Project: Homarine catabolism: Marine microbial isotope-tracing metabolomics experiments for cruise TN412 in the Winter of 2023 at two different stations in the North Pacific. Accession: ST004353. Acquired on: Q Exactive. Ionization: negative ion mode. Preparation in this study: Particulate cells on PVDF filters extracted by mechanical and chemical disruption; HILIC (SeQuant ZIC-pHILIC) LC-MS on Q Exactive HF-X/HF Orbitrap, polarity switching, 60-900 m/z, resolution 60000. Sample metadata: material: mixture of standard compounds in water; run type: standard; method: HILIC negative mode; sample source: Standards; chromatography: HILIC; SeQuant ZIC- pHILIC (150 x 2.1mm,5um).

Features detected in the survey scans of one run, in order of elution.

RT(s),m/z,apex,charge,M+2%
1492,143.045,1.3e5,-,-
1492,147.030,1.1e5,-,-
1492,153.066,6.4e4,-,-
1492,95.060,6.1e4,-,-
1492,258.422,4.6e4,-,-
1493,116.927,1.9e5,-,-
1493,191.093,4.8e4,-,-
1493,256.911,4.6e4,-,-
1493,157.061,4.1e4,-,-
1494,149.035,1.7e5,-,-
1494,69.016,1.4e5,-,-
1494,102.988,6.3e4,-,-
1494,122.043,5.3e4,-,-
1494,112.027,3.5e4,-,-
1495,94.040,7.5e4,-,-
1495,142.061,5.8e4,-,-
1495,175.026,5.1e4,-,-
1495,144.019,4.4e4,-,-
1495,110.037,3.9e4,-,-
1495,215.057,3.8e4,-,-
1495,192.972,3.6e4,-,-
1496,61.017,1.1e5,-,-
1496,322.919,6.1e4,-,-
1496,83.993,5.1e4,-,-
1496,88.039,4.8e4,-,-
1496,235.084,4.5e4,-,-
1497,101.035,1.8e5,-,-
1497,135.030,1.6e5,-,-
1497,165.041,1.1e5,-,-
1497,136.014,9.0e4,-,-
1497,102.055,8.5e4,-,-
1497,188.057,8.3e4,-,-
1497,159.040,5.0e4,-,-
1497,188.046,4.5e4,-,-
1497,198.052,4.0e4,-,-
